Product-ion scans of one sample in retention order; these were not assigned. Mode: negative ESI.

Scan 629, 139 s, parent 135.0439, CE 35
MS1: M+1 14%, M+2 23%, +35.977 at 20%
w [<10%]: [93.033; 72.093]
m [10-40%]: [107.049]
s [>40%]: [135.044]

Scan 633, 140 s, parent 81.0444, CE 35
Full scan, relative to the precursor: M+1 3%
w [<10%]: [64.018]
m [10-40%]: [65.013]
s [>40%]: [81.044]

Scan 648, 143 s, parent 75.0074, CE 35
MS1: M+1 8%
s [>40%]: [59.966; 75.007]

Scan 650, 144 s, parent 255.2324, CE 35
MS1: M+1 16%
w [<10%]: [167.032; 237.113]
s [>40%]: [255.233]

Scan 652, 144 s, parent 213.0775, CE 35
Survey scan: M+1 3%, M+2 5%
w [<10%]: [63.961; 147.100; 142.004; 141.000; 93.053; 92.049; 157.015; 136.043; 156.012; 65.968; 137.046; 148.112; 66.965; 146.096]
m [10-40%]: [64.969; 149.115]
s [>40%]: [213.078]

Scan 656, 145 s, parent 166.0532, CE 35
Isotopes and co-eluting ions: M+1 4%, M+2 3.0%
w [<10%]: [80.964]
s [>40%]: [166.053; 79.956]

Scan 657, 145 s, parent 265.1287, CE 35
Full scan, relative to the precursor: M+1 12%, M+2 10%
w [<10%]: [181.063; 193.107; 164.070; 96.959; 145.101; 57.033]
m [10-40%]: [221.093; 61.028; 71.013; 78.958; 73.039]
s [>40%]: [105.054; 265.130; 59.013]

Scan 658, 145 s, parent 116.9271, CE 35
w [<10%]: [73.028; 90.008]
m [10-40%]: [99.924]
s [>40%]: [116.927]

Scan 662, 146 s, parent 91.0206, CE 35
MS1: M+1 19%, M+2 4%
w [<10%]: [50.002]
m [10-40%]: [75.961; 59.966]
s [>40%]: [74.989; 91.021]

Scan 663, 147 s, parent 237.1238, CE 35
w [<10%]: [193.134; 218.214; 150.127; 193.087; 65.013]
s [>40%]: [237.124]

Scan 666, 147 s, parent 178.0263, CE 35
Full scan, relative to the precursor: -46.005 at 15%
m [10-40%]: [59.038; 60.020]
s [>40%]: [79.956; 156.920; 120.021; 78.918; 140.977; 138.909; 80.916; 77.014; 134.061; 107.049]

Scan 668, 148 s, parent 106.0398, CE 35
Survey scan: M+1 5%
w [<10%]: [59.995; 79.029; 87.924]
m [10-40%]: [65.013; 64.018]
s [>40%]: [106.040]

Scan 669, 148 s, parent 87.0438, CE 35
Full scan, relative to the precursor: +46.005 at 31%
w [<10%]: [65.986; 66.010]
s [>40%]: [87.044]

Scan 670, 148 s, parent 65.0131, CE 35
w [<10%]: [56.945; 62.647; 52.268; 57.426; 53.006]
s [>40%]: [65.013]

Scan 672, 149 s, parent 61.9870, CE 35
w [<10%]: [60.992]
s [>40%]: [61.987; 61.995]

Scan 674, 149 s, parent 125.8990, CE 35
w [<10%]: [85.384; 66.414; 88.487; 62.671; 75.282; 101.663; 82.457; 94.368; 56.413; 69.362; 66.398; 69.393; 63.716; 77.555]
s [>40%]: [125.899]

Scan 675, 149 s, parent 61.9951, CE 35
w [<10%]: [60.992]
s [>40%]: [61.987; 61.995]

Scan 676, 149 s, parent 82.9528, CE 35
w [<10%]: [66.958]
s [>40%]: [82.953]

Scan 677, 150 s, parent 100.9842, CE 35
w [<10%]: [74.993; 71.892; 71.921; 60.033]
m [10-40%]: [58.029]
s [>40%]: [56.995; 60.992]

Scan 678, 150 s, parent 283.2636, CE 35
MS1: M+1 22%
s [>40%]: [283.264]

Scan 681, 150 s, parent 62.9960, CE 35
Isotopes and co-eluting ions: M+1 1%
s [>40%]: [62.996]

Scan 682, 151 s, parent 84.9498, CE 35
w [<10%]: [68.955]
s [>40%]: [84.950]

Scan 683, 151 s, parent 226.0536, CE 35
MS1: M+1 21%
w [<10%]: [92.049; 61.987; 63.961]
m [10-40%]: [141.000]
s [>40%]: [57.033; 156.011; 226.054]

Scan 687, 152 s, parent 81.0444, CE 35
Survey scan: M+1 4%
w [<10%]: [64.018]
m [10-40%]: [65.013]
s [>40%]: [81.045]

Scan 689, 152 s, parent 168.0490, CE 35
w [<10%]: [81.960; 153.006; 80.964; 78.918]
m [10-40%]: [81.952]
s [>40%]: [168.049; 82.953; 61.987]

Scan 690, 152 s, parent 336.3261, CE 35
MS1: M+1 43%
w [<10%]: [58.029; 189.942; 226.887; 188.939; 202.877; 127.104; 112.039; 261.180; 210.014; 172.912; 56.967; 193.019]
s [>40%]: [336.327]

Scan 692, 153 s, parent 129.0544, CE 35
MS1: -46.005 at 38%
m [10-40%]: [96.084; 87.012; 127.148; 70.000; 59.014; 93.998]
s [>40%]: [129.054; 85.064; 111.044]

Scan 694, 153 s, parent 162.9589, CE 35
w [<10%]: [162.959; 136.051; 82.040]
m [10-40%]: [140.977; 121.051]
s [>40%]: [56.995; 122.966]

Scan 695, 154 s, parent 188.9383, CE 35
w [<10%]: [83.049; 105.014; 162.959; 87.007]
m [10-40%]: [59.984; 82.953]
s [>40%]: [188.939; 56.995]

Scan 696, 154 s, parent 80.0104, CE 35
s [>40%]: [61.969; 71.959; 59.948]

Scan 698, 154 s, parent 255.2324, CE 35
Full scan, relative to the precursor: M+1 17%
s [>40%]: [255.233]

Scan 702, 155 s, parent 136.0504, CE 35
s [>40%]: [136.050; 93.033; 65.013; 118.040; 52.002]

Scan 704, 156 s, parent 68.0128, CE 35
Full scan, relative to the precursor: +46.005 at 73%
w [<10%]: [52.626; 60.263; 63.798; 63.746]
s [>40%]: [68.013; 50.002]

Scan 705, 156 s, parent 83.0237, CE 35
s [>40%]: [83.024; 66.958]

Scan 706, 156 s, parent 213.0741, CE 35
w [<10%]: [63.961; 147.100; 142.004; 141.000; 93.053; 92.049; 136.043; 157.015; 137.046; 148.112; 65.968; 156.011]
m [10-40%]: [64.969; 149.115]
s [>40%]: [213.078]

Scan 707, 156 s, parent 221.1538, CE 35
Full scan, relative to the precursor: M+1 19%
w [<10%]: [164.083; 207.138; 127.075; 121.028; 154.957; 96.997; 73.039; 148.954; 207.230]
s [>40%]: [221.154]

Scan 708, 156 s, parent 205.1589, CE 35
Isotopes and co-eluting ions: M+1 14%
w [<10%]: [56.995; 166.053; 59.984; 72.968; 189.127; 79.956]
s [>40%]: [205.159]

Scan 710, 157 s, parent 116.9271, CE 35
w [<10%]: [71.049; 73.028]
m [10-40%]: [99.924]
s [>40%]: [116.927]

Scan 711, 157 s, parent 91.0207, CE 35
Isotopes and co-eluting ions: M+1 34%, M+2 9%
w [<10%]: [64.018; 59.013]
m [10-40%]: [50.002; 75.961; 59.966]
s [>40%]: [74.989; 91.021]

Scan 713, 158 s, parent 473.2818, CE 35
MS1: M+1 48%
w [<10%]: [205.159; 457.252; 465.857; 242.807; 87.985; 339.887; 78.958; 186.887; 72.098; 69.038; 154.992; 123.996]
s [>40%]: [473.282]

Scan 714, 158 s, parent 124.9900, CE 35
s [>40%]: [96.959; 124.990]

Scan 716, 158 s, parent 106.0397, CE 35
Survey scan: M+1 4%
w [<10%]: [59.995; 55.939]
m [10-40%]: [65.013; 64.018]
s [>40%]: [106.040]

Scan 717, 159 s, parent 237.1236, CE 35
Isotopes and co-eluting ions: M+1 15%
w [<10%]: [193.134; 59.013; 158.835; 71.971; 56.943; 101.138; 116.079]
s [>40%]: [237.124]

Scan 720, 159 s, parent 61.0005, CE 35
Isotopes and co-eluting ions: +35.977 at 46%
s [>40%]: [60.992]

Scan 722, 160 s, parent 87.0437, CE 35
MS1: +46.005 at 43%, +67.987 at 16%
w [<10%]: [66.916; 73.995]
s [>40%]: [87.044]

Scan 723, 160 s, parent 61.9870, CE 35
w [<10%]: [60.992]
s [>40%]: [61.987; 61.995]

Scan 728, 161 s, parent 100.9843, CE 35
w [<10%]: [97.914]
m [10-40%]: [60.992; 84.950; 58.029; 74.993]
s [>40%]: [56.995]

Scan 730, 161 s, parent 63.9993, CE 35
w [<10%]: [57.915; 55.250; 55.160]
s [>40%]: [63.999]

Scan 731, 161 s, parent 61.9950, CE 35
w [<10%]: [60.992]
s [>40%]: [61.987; 61.995]

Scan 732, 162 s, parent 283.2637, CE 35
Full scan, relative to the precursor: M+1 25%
s [>40%]: [283.264]

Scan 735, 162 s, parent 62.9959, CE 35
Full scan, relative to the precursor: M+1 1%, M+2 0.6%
s [>40%]: [62.996]

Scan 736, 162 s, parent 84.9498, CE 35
w [<10%]: [68.955]
s [>40%]: [84.950]

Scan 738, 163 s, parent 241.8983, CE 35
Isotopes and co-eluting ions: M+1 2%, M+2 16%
s [>40%]: [181.159; 69.036; 61.929; 192.801]

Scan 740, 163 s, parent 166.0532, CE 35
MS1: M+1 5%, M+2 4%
w [<10%]: [80.964]
s [>40%]: [166.053; 79.956]

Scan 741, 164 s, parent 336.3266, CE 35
w [<10%]: [124.990; 58.029; 87.041; 72.035; 178.150; 183.001; 179.007; 68.996; 313.725; 157.824; 119.858; 84.950; 100.070]
s [>40%]: [336.327]

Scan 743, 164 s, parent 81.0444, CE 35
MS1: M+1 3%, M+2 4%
w [<10%]: [64.018]
m [10-40%]: [65.013]
s [>40%]: [81.045]

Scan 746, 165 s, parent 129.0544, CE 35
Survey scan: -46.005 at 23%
s [>40%]: [129.055; 85.065; 83.049; 111.044; 59.013; 113.944]

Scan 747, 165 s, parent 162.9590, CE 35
w [<10%]: [121.051]
m [10-40%]: [140.977; 162.959]
s [>40%]: [56.995; 122.966]

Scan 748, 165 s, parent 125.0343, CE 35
w [<10%]: [125.034]
s [>40%]: [96.959]

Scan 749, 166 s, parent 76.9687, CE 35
w [<10%]: [59.984; 59.966]
s [>40%]: [76.969]

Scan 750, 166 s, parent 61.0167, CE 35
s [>40%]: [60.992]

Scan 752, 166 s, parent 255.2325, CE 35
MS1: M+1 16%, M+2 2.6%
s [>40%]: [255.233]

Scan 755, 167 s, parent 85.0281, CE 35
s [>40%]: [68.955; 85.028]

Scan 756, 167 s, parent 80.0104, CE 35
s [>40%]: [58.553; 61.969; 53.245; 61.173; 71.181; 63.890; 54.582; 60.508]

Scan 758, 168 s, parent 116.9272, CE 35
m [10-40%]: [99.925]
s [>40%]: [116.927]

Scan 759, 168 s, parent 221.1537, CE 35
w [<10%]: [217.873; 207.139; 164.083; 217.886; 121.028; 71.939; 69.033; 204.828; 72.066; 95.122; 104.008]
s [>40%]: [221.154]

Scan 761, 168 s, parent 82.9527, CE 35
w [<10%]: [66.958]
s [>40%]: [82.953]

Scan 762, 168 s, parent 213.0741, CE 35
w [<10%]: [63.961; 147.100; 142.004; 141.000; 93.053; 92.049; 136.043; 157.015; 137.046; 148.112; 65.968; 156.011; 146.097]
m [10-40%]: [64.969; 149.115]
s [>40%]: [213.078]

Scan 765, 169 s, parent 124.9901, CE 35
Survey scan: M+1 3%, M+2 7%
s [>40%]: [96.959; 124.990]

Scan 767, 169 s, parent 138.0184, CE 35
w [<10%]: [115.919]
m [10-40%]: [108.020; 96.959]
s [>40%]: [138.019]

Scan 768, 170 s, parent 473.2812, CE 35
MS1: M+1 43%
w [<10%]: [205.159; 457.250; 72.080; 203.124; 264.954]
s [>40%]: [473.282]

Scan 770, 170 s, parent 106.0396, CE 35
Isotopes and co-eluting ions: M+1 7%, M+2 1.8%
w [<10%]: [59.995]
m [10-40%]: [65.013; 64.018]
s [>40%]: [106.040]

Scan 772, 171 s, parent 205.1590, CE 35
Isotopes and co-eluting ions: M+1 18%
w [<10%]: [56.995; 166.053; 59.984; 189.128; 125.898]
s [>40%]: [205.159]

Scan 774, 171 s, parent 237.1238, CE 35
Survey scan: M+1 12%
w [<10%]: [193.134; 150.127; 149.039; 131.035; 214.930; 124.092; 66.080; 66.070; 66.019; 105.898; 62.068]
s [>40%]: [237.124]

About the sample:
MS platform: Q Exactive
Material: marine particulate matter on filter
Method: HILIC negative mode DDA
Setting: Puget Sound seawater, 8 m depth, summer
Time: 48 hours
Dose: 90 nM
Latitude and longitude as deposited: 48.15 N, 123.01 W
Treatment: 13C7,15N-labelled homarine
Dataset: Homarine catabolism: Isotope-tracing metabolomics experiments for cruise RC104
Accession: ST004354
